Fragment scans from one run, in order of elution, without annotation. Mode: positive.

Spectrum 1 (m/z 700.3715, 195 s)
Intense (30-100%): 700.367 | Moderate (10-30%): 154.914 201.127 266.145 276.137 476.268 644.008 645.010 | Faint (0-10%): 80.040 120.083 128.020 173.130 204.089 213.989 238.171 255.117 299.142 303.106 325.114 326.392 380.007 387.173 478.000 479.663 501.388 504.244 544.625 569.280 589.127 598.535 609.596 610.928 613.693 682.362 687.054 696.878

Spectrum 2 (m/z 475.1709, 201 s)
Intense (30-100%): 299.140 475.170 | Moderate (10-30%): 300.144 | Faint (0-10%): 116.069 140.070 190.049 199.087 209.019 212.096 212.131 222.893 225.102 227.153 239.119 240.137 241.095 252.150 271.148 272.142 279.215 284.096 322.061 328.998 357.002 377.682 383.077 384.798 397.188 401.895 425.210 430.246 431.471 442.090 444.506 446.515 469.166

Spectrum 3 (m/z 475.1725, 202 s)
Intense (30-100%): 299.140 475.174 | Moderate (10-30%): 225.109 300.147 | Faint (0-10%): 141.094 150.086 181.088 196.109 197.085 206.081 208.118 209.877 211.128 212.130 218.809 224.085 234.087 236.097 240.127 241.145 254.119 271.146 272.150 299.092 300.245 316.912 349.886 395.259 404.013 407.379 425.131 439.403 443.046 456.123 457.087 458.885

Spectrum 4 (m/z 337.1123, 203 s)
Intense (30-100%): 133.105 136.002 137.096 151.951 166.059 166.910 171.997 180.103 199.035 207.059 211.121 216.038 222.186 232.120 234.961 242.104 248.100 250.904 252.950 262.047 274.899 285.035 301.154 303.051 305.073 311.039 317.148 326.667

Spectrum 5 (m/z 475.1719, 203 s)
Intense (30-100%): 299.140 475.172 | Moderate (10-30%): 300.142 | Faint (0-10%): 156.143 164.075 184.119 193.093 194.091 209.035 210.901 211.120 212.132 213.131 216.902 225.103 232.953 238.067 238.106 240.103 240.995 244.131 255.138 271.146 295.250 299.004 301.144 303.894 317.123 329.932 334.103 350.703 375.047 394.031 412.265 418.794 422.904

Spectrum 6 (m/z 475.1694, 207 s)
Intense (30-100%): 299.140 475.176 | Moderate (10-30%): 300.145 | Faint (0-10%): 86.092 87.054 141.058 172.063 212.097 214.998 218.930 225.102 227.112 234.136 239.114 240.123 241.134 254.142 255.112 257.128 259.878 271.142 292.965 295.039 297.739 299.088 301.146 315.126 329.134 349.249 388.919 394.360 404.164 408.958 414.345 427.025 457.732

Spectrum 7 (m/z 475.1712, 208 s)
Intense (30-100%): 299.141 475.170 | Moderate (10-30%): 300.141 | Faint (0-10%): 86.097 111.090 120.081 159.116 174.087 181.148 195.099 198.115 198.960 199.153 210.088 212.135 239.124 263.038 284.112 285.893 299.102 300.887 343.985 346.862 348.897 370.849 383.013 413.836 415.055 419.683 424.438 429.976 433.876 433.930 449.015 452.466 453.703

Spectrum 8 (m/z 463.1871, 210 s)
Intense (30-100%): 463.183 | Moderate (10-30%): 389.121 | Faint (0-10%): 104.113 112.988 120.082 127.037 136.000 159.069 187.216 191.024 195.138 196.017 199.100 203.026 215.017 224.093 236.099 250.856 254.928 265.877 271.087 287.182 295.245 299.145 317.074 332.130 337.998 361.981 364.993 368.233 385.324 419.997 448.803 457.180 460.273 460.678

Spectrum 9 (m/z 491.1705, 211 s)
Intense (30-100%): 227.119 255.116 269.135 315.133 | Moderate (10-30%): 86.094 109.065 121.068 225.825 240.098 256.024 270.045 279.918 287.138 290.908 297.125 299.139 316.134 360.898 406.745 419.463 482.268 488.074 | Faint (0-10%): 123.083 152.073 159.014 219.017 226.075 226.106 337.091 344.010 362.948 375.067 413.976 441.515 462.176 486.534

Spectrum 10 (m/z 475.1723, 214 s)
Intense (30-100%): 299.140 475.171 | Moderate (10-30%): 300.143 | Faint (0-10%): 121.081 131.980 177.057 198.123 211.033 211.080 225.106 226.016 232.929 245.941 250.942 256.119 257.151 271.100 271.144 284.140 285.121 290.859 299.069 300.108 301.147 321.167 329.144 333.008 342.238 359.038 371.982 373.144 387.730 398.992 436.680 455.151 460.065

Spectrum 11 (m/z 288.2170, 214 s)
Intense (30-100%): 85.028 288.220 | Moderate (10-30%): 208.977 229.150 | Faint (0-10%): 79.055 114.948 115.054 134.943 139.007 170.964 181.008 203.935 212.917 229.052 237.087 247.065 249.051 250.923 255.096 265.023

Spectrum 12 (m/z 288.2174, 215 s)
Intense (30-100%): 288.220 | Moderate (10-30%): 85.029 | Faint (0-10%): 86.030 89.062 124.119 145.104 145.120 153.002 163.908 164.968 165.993 166.933 169.975 171.141 174.965 185.101 191.146 201.876 204.991 208.129 223.118 229.147 230.151 240.903 244.003 251.035 259.013 260.919 264.973 265.074 265.881 267.044 271.176 272.921 273.933 281.162

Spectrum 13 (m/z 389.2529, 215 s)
Intense (30-100%): 389.248 | Moderate (10-30%): 243.978 329.660 348.153 373.133 387.238 | Faint (0-10%): 132.930 140.085 141.998 143.016 155.033 157.072 181.102 189.031 193.038 195.021 211.149 212.008 216.951 220.961 235.011 247.033 250.290 267.943 268.206 271.048 307.164 312.950 316.111 324.010 328.937 339.914 374.196 379.671 385.111 386.827

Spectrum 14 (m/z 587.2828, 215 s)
Intense (30-100%): 343.165 587.288 | Moderate (10-30%): 177.026 297.124 344.167 349.114 465.861 481.478 492.485 542.964 | Faint (0-10%): 118.049 128.119 135.116 162.062 178.082 183.120 197.107 211.125 233.072 234.956 244.094 253.020 327.063 329.150 330.335 343.066 374.041 390.920 402.093 429.994 439.234 459.529 464.213 512.031 525.901 559.197

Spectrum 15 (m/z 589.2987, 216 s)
Intense (30-100%): 343.166 589.298 | Moderate (10-30%): 328.131 340.152 344.169 432.951 439.372 464.216 499.882 500.889 566.600 587.277 | Faint (0-10%): 107.089 164.066 219.039 239.265 294.342 336.101 353.245 376.238 397.014 398.099 403.974 406.129 416.116 424.263 451.237 464.729 467.996 496.244 512.520 515.024 540.373 541.331 548.064 566.777

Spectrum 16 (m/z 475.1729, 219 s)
Intense (30-100%): 299.140 300.143 475.172 | Moderate (10-30%): 225.103 301.146 | Faint (0-10%): 99.987 130.094 154.099 156.079 162.921 227.115 239.123 239.152 268.945 271.148 281.124 290.163 290.988 319.139 331.216 344.974 359.063 362.999 381.063 385.168 391.103 407.409 409.093 421.023 427.172 430.361 433.288 438.176 446.120 448.004 456.168

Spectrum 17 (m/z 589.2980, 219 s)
Intense (30-100%): 343.165 344.170 | Moderate (10-30%): 164.073 299.141 345.165 359.080 587.282 | Faint (0-10%): 149.059 178.079 181.100 195.089 212.103 248.044 256.121 297.925 307.906 328.145 337.227 378.112 388.891 401.804 461.247 464.197 466.201 466.237 469.251 471.298 476.962 477.004 481.068 485.543 486.405 519.980 530.470 530.623 539.517

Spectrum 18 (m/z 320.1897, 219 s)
Intense (30-100%): 320.191 | Moderate (10-30%): 85.029 262.127 | Faint (0-10%): 80.058 108.088 113.096 117.070 131.074 145.101 154.940 164.067 167.994 176.043 196.056 217.007 225.265 227.072 233.030 261.118 263.077 275.083 284.131 287.101 288.949 297.981 299.139 301.065 311.010

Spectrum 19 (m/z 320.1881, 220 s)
Intense (30-100%): 320.190 | Moderate (10-30%): 85.029 261.113 266.943 | Faint (0-10%): 97.097 121.100 129.051 130.090 150.005 150.062 167.056 213.082 214.900 246.016 246.960 254.910 255.069 257.070 258.122 260.151 261.087 262.128 268.308 270.929 275.147 277.977 288.070 288.935 289.054 293.098 295.227 301.032 303.160 304.941 308.064 310.117

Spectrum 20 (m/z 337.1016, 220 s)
Intense (30-100%): 337.106 | Moderate (10-30%): 331.215 | Faint (0-10%): 81.035 95.083 107.046 129.068 132.065 132.927 152.959 162.119 183.007 196.952 207.086 219.012 230.833 234.919 240.130 243.003 247.952 250.209 260.930 260.982 263.061 269.153 270.078 286.027 295.046 295.092 308.007 311.977 318.151 319.217 320.154 321.224 327.920 329.097

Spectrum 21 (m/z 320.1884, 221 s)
Intense (30-100%): 320.190 | Faint (0-10%): 82.118 85.063 99.987 128.982 132.930 144.092 145.102 171.041 175.987 193.026 204.097 214.986 218.936 219.000 237.109 240.024 245.302 246.024 261.118 262.069 263.977 265.006 266.075 285.087 288.923 290.275 291.152 294.958 298.871 300.138 302.689 308.739 308.912 310.910 312.071

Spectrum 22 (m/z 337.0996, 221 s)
Intense (30-100%): 337.102 | Faint (0-10%): 119.084 177.039 177.946 182.986 211.012 230.099 248.110 250.947 255.152 259.118 263.118 276.110 289.035 289.130 295.187 301.137 303.977 313.196 315.085 315.151 315.955 321.167 328.676 331.217 335.174

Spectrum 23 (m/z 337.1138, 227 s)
Intense (30-100%): 83.016 91.054 121.103 127.043 145.092 150.093 152.892 183.094 192.876 203.024 220.087 227.126 249.096 255.099 259.033 262.132 264.172 264.320 269.073 269.110 284.147 294.065 297.925 298.025 303.103 303.188 303.990 314.929 | Moderate (10-30%): 85.005 268.007

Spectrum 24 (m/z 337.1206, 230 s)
Intense (30-100%): 82.076 84.958 144.106 156.932 159.106 176.003 183.064 185.029 195.027 195.073 197.136 204.886 206.018 209.073 214.098 219.015 224.937 227.183 231.928 240.971 246.023 251.963 263.120 270.997 275.133 277.130 279.010 284.054 294.973 296.158 298.085 304.026 315.085 319.157 331.217 332.223

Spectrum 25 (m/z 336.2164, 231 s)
Intense (30-100%): 85.028 148.111 151.002 157.102 173.008 203.047 256.915 301.075 316.837 324.349 331.213 334.175 336.220 | Moderate (10-30%): 133.105 166.074 176.915 198.035 243.147 250.854 251.947 277.051 279.114 283.094 283.237 284.108 288.151 289.140 302.008 302.137 307.108 318.214 330.809

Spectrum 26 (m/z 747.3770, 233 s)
Intense (30-100%): 355.267 373.274 374.280 391.283 | Moderate (10-30%): 259.171 356.264 | Faint (0-10%): 132.090 141.096 186.083 187.141 201.112 201.139 205.135 207.030 211.910 225.171 287.908 293.218 363.904 390.816 418.676 455.989 456.946 534.487 555.148 557.049 633.582 651.915 661.600 672.330 684.834 696.779 705.235 719.176 721.012 744.918

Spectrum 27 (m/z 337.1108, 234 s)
Intense (30-100%): 337.106 | Moderate (10-30%): 85.030 331.214 | Faint (0-10%): 97.063 107.048 135.081 148.089 171.037 171.072 175.082 176.118 188.864 189.008 196.902 213.167 228.091 251.128 256.896 269.848 274.902 274.969 291.147 291.913 292.920 295.101 301.019 309.878 312.140 312.909 313.204 320.229 321.115 328.139 329.053 333.215

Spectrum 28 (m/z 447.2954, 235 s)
Intense (30-100%): 447.293 | Faint (0-10%): 99.076 128.161 133.104 150.061 158.108 212.129 232.102 254.898 264.966 283.108 288.140 310.017 315.199 315.857 320.968 323.986 330.006 346.887 351.989 356.690 389.073 391.875 394.228 394.872 399.164 402.887 406.086 411.453 412.978 418.014 426.668 431.173 431.299 439.090 439.521

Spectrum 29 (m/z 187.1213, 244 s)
Intense (30-100%): 187.121 | Moderate (10-30%): 114.098 117.003 151.072 181.010 | Faint (0-10%): 74.952 97.970 112.994 117.936 135.948 141.091 143.100 144.032 146.962 154.953 158.999 162.996 165.077 169.117 170.968 177.015 181.132

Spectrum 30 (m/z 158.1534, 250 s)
Intense (30-100%): 158.155 | Moderate (10-30%): 84.045 | Faint (0-10%): 74.929 79.055 90.947 102.094 106.991 115.957 123.873 128.949

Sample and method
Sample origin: Homo sapiens
Instrument: impact
Preparation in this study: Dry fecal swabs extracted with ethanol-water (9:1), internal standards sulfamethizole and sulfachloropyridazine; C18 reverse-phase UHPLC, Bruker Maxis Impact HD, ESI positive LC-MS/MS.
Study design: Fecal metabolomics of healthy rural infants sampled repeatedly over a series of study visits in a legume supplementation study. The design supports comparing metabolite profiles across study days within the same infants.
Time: day 24
Extract: ethanol-water (9:1)
Method: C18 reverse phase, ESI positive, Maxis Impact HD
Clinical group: healthy
Material: feces
Study: Malawi Legume Study
Tags: Stool, metabolomics
